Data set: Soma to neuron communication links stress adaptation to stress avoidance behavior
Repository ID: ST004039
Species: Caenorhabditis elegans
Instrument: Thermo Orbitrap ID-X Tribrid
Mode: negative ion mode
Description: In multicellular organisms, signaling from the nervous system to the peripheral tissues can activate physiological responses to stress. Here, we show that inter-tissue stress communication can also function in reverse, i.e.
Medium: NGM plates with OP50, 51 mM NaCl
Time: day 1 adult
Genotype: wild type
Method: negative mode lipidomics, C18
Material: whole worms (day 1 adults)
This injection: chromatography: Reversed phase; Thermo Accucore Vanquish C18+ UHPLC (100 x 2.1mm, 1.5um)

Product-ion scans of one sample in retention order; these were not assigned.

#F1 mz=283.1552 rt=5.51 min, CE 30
283.189|1, 283.198|1, 283.264|100, 283.329|1, 283.346|1.

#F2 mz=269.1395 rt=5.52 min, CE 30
269.172|1, 269.248|100, 269.324|1.

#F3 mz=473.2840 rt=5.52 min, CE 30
57.936|7, 59.014|38, 213.796|8, 473.282|100.

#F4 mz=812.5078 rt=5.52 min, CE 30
283.266|61, 301.219|100, 446.871|35, 812.514|62.

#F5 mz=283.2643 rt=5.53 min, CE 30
283.199|1, 283.264|100, 283.330|1, 283.346|1.

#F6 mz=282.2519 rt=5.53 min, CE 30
75.104|6, 106.205|5, 250.496|5, 282.251|100.

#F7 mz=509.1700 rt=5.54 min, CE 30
145.810|12, 293.069|13, 425.078|39, 493.139|100, 509.171|27.

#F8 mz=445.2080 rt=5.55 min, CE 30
59.014|100, 125.854|22, 219.004|24, 436.168|25.

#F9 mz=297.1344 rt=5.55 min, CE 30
59.014|100.

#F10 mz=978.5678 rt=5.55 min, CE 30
104.046|18, 141.017|100, 167.668|17, 405.502|22, 637.752|20.

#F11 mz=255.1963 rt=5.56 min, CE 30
87.009|9, 255.198|100.

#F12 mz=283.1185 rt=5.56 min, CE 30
282.250|1, 283.184|1, 283.198|1, 283.264|100, 283.329|1, 283.347|1.

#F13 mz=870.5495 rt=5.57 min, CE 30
101.907|40, 255.233|58, 279.234|78, 295.265|100, 354.995|47, 363.812|45, 850.679|42.

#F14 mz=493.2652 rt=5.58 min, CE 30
59.014|100, 61.989|67, 80.049|48, 97.066|56, 99.046|50, 113.061|49, 427.783|48.

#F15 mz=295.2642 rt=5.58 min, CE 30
295.176|1, 295.264|100, 295.351|1.

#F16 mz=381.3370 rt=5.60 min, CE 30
122.906|16, 137.000|12, 164.000|16, 182.196|14, 217.004|25, 381.341|100.

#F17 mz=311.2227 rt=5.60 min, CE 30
59.002|35, 311.222|100.

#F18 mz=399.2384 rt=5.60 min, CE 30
59.014|100, 59.354|33, 61.228|39, 66.481|32, 84.256|40, 136.154|34, 144.221|33.

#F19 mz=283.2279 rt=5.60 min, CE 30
283.183|1, 283.199|1, 283.264|100, 283.329|1, 283.346|1.

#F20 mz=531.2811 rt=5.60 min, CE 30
59.014|100, 165.202|66, 283.267|94, 330.162|75, 407.323|74.

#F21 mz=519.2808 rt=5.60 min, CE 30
59.014|100, 111.857|43, 141.866|41, 360.341|50, 500.907|48, 517.358|45.

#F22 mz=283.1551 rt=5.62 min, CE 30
283.198|1, 283.264|100, 283.330|1, 283.346|1.

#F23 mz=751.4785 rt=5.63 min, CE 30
85.348|100, 118.165|94, 135.980|75, 214.724|90.

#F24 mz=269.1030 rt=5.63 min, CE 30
99.045|100, 108.075|80.

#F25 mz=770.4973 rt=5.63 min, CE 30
237.203|25, 279.234|36, 281.250|100, 291.198|75, 441.758|28, 518.244|26.

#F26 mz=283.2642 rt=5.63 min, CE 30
283.184|1, 283.199|1, 283.264|100, 283.330|1, 283.346|1.

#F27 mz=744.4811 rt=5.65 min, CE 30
255.231|100, 423.378|67, 443.131|80.

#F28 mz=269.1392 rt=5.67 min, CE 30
269.177|7, 269.213|29, 269.249|100, 269.286|5.

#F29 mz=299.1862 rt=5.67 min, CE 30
59.014|80, 72.015|37, 87.009|65, 217.004|96, 299.188|100.

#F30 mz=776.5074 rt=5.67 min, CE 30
163.808|44, 186.789|35, 269.249|100, 279.233|75, 301.219|54, 309.209|66, 346.813|35, 389.699|41, 485.160|39.

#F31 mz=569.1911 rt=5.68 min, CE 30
126.118|11, 204.195|12, 283.267|14, 425.077|27, 493.140|100, 509.172|50.

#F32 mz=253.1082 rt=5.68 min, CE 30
50.670|21, 55.716|20, 78.116|19, 79.523|21, 128.189|20, 209.155|100, 223.842|19.

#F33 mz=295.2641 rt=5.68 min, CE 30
213.150|1, 295.264|100.

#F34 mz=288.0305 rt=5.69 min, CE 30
59.014|100, 88.999|3, 143.071|3, 185.962|4, 203.975|9, 227.974|12, 228.980|5, 270.330|3.

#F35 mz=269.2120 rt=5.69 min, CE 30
143.986|15, 269.212|100.

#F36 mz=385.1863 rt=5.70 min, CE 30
54.942|59, 59.014|100, 182.072|46, 385.189|51.

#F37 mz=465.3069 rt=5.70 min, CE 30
59.014|100, 61.989|48, 114.035|34, 270.224|34, 379.688|38, 406.822|31.

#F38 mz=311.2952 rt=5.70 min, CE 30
82.933|22, 223.208|24, 311.299|100.

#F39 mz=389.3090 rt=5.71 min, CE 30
51.035|7, 59.014|100, 87.009|8, 235.090|7.

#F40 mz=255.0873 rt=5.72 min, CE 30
255.123|1, 255.198|9, 255.233|100, 255.259|2.

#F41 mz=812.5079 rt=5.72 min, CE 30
129.856|33, 140.012|55, 181.793|38, 283.265|100, 416.273|34, 812.509|71.

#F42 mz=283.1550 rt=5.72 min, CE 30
283.264|100, 283.347|1.

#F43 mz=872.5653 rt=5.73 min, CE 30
110.993|18, 113.096|20, 152.996|24, 193.163|18, 255.234|26, 281.250|100, 291.196|85, 317.213|19, 404.145|21, 634.287|18.

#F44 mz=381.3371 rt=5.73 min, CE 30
84.181|12, 241.179|12, 381.342|100.

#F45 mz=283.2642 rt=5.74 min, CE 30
283.199|1, 283.264|100, 283.346|1.

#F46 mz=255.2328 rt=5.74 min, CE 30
87.009|1, 255.233|100.

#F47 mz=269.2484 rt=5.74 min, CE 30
60.008|4, 269.249|100.

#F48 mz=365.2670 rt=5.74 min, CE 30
59.014|11, 97.097|4, 283.264|100, 365.268|15.

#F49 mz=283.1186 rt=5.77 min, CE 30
283.184|1, 283.199|1, 283.264|100, 283.347|1.

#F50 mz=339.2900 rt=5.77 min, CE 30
61.701|9, 74.591|10, 141.314|10, 176.087|9, 339.293|100.

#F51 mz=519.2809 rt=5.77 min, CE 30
59.014|100, 61.185|47, 61.988|40, 69.693|48, 84.499|44, 113.061|66, 151.474|40.

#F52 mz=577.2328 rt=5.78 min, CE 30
65.041|41, 191.838|43, 274.993|40, 492.954|41, 493.884|42, 516.009|53, 561.207|100.

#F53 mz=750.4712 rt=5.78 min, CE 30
87.009|78, 226.009|76, 255.231|100, 309.260|82.

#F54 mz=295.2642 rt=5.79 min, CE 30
295.176|1, 295.264|100, 295.334|1, 295.352|1.

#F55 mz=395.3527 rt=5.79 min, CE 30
57.035|10, 57.049|10, 58.941|11, 84.989|10, 111.149|11, 395.357|100.

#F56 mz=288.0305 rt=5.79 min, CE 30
59.014|100, 185.963|4, 186.000|3, 203.973|11, 221.112|3, 227.974|10, 228.981|5.

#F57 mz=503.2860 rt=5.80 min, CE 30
59.014|100, 65.071|63, 66.820|58, 132.199|76.

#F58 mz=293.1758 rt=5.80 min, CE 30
58.159|63, 59.014|76, 62.218|70, 63.737|70, 68.677|65, 70.768|66, 71.453|76, 76.655|68, 78.858|70, 98.452|67, 144.502|69, 193.160|100, 269.451|66, 293.179|88.

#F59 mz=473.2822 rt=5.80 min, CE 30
59.014|21, 87.009|8, 183.201|7, 186.225|7, 280.331|6, 295.266|9, 441.156|13, 473.284|100.

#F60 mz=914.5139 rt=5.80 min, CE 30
109.116|44, 141.017|100, 231.910|45, 484.983|44.
